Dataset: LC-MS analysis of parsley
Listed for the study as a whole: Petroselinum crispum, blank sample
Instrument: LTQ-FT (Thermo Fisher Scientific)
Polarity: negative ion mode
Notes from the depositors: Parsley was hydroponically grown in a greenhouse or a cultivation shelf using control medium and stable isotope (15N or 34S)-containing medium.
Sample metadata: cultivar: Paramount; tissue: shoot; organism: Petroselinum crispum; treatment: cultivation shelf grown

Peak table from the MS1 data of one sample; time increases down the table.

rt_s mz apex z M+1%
2904 1095.322 1.5e5 1 48
2906 1004.227 5.1e5 2 102
2908 596.214 2.9e5 1 35
2908 1344.309 2.6e5 2 118
2910 1359.311 3.8e6 1 67
2910 635.162 1.2e6 1 27
2910 1276.376 1.6e5 1 71
2910 1359.816 1.5e5 1 56
2916 1077.276 2.8e5 1 53
2916 491.213 1.5e5 1 23
2918 873.340 1.7e5 1 44
2922 1359.241 1.4e5 - -
2926 427.125 2.4e5 - -
2926 429.140 1.3e5 1 19
2928 1107.282 4.0e6 1 50
2928 855.256 3.7e6 1 37
2928 383.135 1.0e6 1 17
2928 1020.236 1.7e5 - -
2934 1019.233 2.7e5 2 119
2936 679.150 1.0e7 1 26
2940 1105.416 6.2e5 1 60
2943 677.281 4.4e6 1 30
2943 1357.444 2.9e5 1 76
2951 1415.302 2.4e5 1 64
2951 1329.303 1.6e5 1 62
2951 640.204 1.5e5 1 35
2953 491.213 2.6e5 1 23
2959 511.146 2.0e5 1 23
2962 735.140 6.3e6 1 29
2962 647.161 5.0e5 1 28
2962 605.151 1.8e5 - -
2962 675.267 1.5e5 1 33
2972 649.140 9.1e5 - -
2973 709.198 1.3e5 1 33
2977 821.214 5.2e5 1 36
2977 650.144 2.4e5 - -
2979 493.229 1.1e6 1 19
2979 447.224 1.6e5 1 24
2979 1097.374 1.3e5 1 58
2980 467.213 1.8e5 1 19
2994 613.250 2.4e5 1 34
3003 1197.260 1.3e5 1 61
3005 473.109 9.1e5 1 20
3005 563.104 6.5e5 1 23
3005 269.046 3.4e5 1 16
3005 776.152 3.2e5 2 74
3005 1167.250 2.1e5 1 58
3007 1035.202 5.2e6 1 48
3007 517.098 1.5e6 - -
3007 1253.252 1.3e5 1 58
3010 1129.364 4.5e5 1 52
3010 765.152 3.8e5 1 33
3010 1071.321 2.1e5 1 51
3012 611.255 2.1e6 1 23
3012 965.332 1.6e5 1 45
3016 553.214 7.1e5 1 23
3018 509.224 1.5e5 1 23
3031 493.229 1.4e6 1 19
3031 469.229 2.5e5 - -
3031 987.467 1.7e5 1 48
3033 1011.336 1.8e5 1 52
3039 635.255 7.8e5 1 24
3039 677.172 2.2e5 1 31
3039 1065.217 1.9e5 1 53
3041 735.177 4.8e5 1 30
3050 613.250 2.5e5 1 28
3050 481.229 1.4e5 1 23
3054 675.266 8.9e5 1 33
3057 591.193 3.0e5 1 26
3057 1223.386 1.4e5 1 65
3061 1095.226 1.2e6 1 52
3063 547.109 1.9e6 1 21
3063 503.120 3.8e5 1 24
3063 1197.260 1.6e5 1 68
3075 469.229 3.9e5 1 19
3081 855.199 1.4e5 1 43
3088 483.245 1.9e5 1 22
3095 493.229 1.7e6 1 19
3095 447.224 2.3e5 1 18
3099 917.460 2.2e5 1 50
3105 423.223 3.7e6 1 16
3105 893.459 1.2e6 1 37
3105 486.219 5.2e5 1 18
3105 971.341 2.5e5 1 49
3106 469.228 1.4e7 1 17
3106 1173.426 7.9e5 1 55
3106 1073.374 3.1e5 1 57
3106 1115.384 2.0e5 1 52
3106 459.200 1.6e5 1 27
3106 651.156 1.4e5 1 34
3110 749.193 4.4e5 1 34
3113 1003.461 4.6e5 1 48
3113 821.381 2.4e5 1 40
3117 579.229 1.1e6 1 23
3117 535.240 1.7e5 1 24
3121 493.229 8.8e5 1 19
3121 447.224 1.5e5 1 20
3123 719.218 1.1e6 1 32
3129 693.166 4.8e5 1 29
3135 637.271 3.7e5 1 28
3144 825.187 5.1e5 1 36
3144 791.204 1.5e5 1 40
3153 649.140 3.1e5 1 31
3155 531.181 1.5e5 1 24
3158 795.177 3.3e5 1 43
3162 847.230 1.5e5 1 38
3165 639.250 1.7e5 1 24
3169 493.229 2.6e5 1 20
3178 625.271 1.5e5 1 26
3192 1019.303 3.7e5 1 47
3196 633.146 2.7e5 1 26
3201 469.229 2.5e5 1 19
3203 573.255 1.4e5 1 29
3213 573.125 2.3e5 - -
3228 483.245 2.2e5 1 20
3236 805.218 4.0e6 1 37
3238 761.230 2.4e5 1 34
3241 541.250 1.3e5 1 24
3257 507.187 1.7e5 1 26
3265 471.129 3.9e5 1 22
3267 623.140 4.7e5 1 27
3269 949.335 1.7e5 1 47
3277 835.230 2.4e5 1 39
3279 659.272 1.3e5 1 32
3285 437.239 1.7e5 1 19
3286 483.244 8.0e5 1 19
3298 555.265 7.9e5 1 22
3302 1067.400 1.6e5 1 51
3304 699.250 1.3e5 1 34
3309 513.140 3.9e5 1 24
3309 577.287 1.3e5 1 32
3311 615.171 1.5e6 1 25
3311 1116.272 6.1e5 1 34
3311 1173.311 2.9e5 1 59
3314 949.336 2.8e5 1 50
3318 1115.268 1.0e6 - -
3320 557.129 7.9e6 1 25
3323 995.378 3.7e5 1 51
3323 1029.269 3.0e5 1 59
3327 483.245 4.1e5 1 21
3327 471.130 4.1e5 1 23
3337 555.266 3.9e5 1 24
3345 629.261 1.3e5 1 32
3350 1015.347 4.2e5 1 52
3354 615.156 1.4e5 - -
3360 615.171 2.8e7 1 31
3362 1087.312 9.7e5 1 59
3362 615.157 1.3e5 1 64
3362 1232.299 1.3e5 - -
3363 1231.348 1.5e7 1 63
3367 1174.267 2.7e5 - -
3369 1173.308 2.3e7 1 60
3369 471.130 5.8e5 1 25
3369 557.114 1.8e5 - -
3371 995.378 1.4e5 1 43
3373 1423.365 1.7e5 2 139
3373 614.173 1.2e5 - -
3377 559.137 1.1e6 - -
3377 964.836 1.7e5 - -
3377 967.430 1.3e5 - -
3377 959.323 1.3e5 1 43
3377 223.061 1.3e5 - -
3377 673.227 1.3e5 - -
3379 1029.271 1.1e6 1 61
3379 962.256 1.9e5 - -
3379 1117.227 1.9e5 1 15
3379 562.956 1.8e5 - -
3379 517.721 1.8e5 - -
3379 959.690 1.6e5 - -
3379 614.744 1.5e5 - -
3379 612.651 1.3e5 - -
3379 563.838 1.3e5 - -
3381 1119.283 6.6e5 1 24
3383 557.130 3.5e7 - -
3383 513.141 1.8e6 - -
3383 560.138 1.8e5 1 18
3385 1115.323 2.2e5 - -
3385 750.211 1.6e5 - -
3385 561.199 1.4e5 - -
3387 223.061 1.4e5 - -
3389 1115.266 6.3e7 1 60
3389 1394.344 6.0e5 2 154
3389 557.119 2.6e5 - -
3389 843.105 2.0e5 - -
3389 614.151 1.3e5 - -
3389 1120.628 1.3e5 - -
3392 1115.773 6.7e5 1 38
3392 1115.169 2.7e5 - -
3392 1116.329 1.6e5 - -
3394 836.201 6.2e5 2 89
3394 514.144 4.5e5 - -
3398 557.144 1.8e5 - -
3406 1187.401 1.3e5 1 69
3407 1029.270 1.8e5 1 52
3418 471.129 5.7e5 1 21
3420 831.234 5.9e5 1 35
3463 615.171 2.1e5 1 26
3475 943.266 4.3e5 1 49
3477 471.129 2.1e6 1 21
3489 577.229 1.9e5 1 28
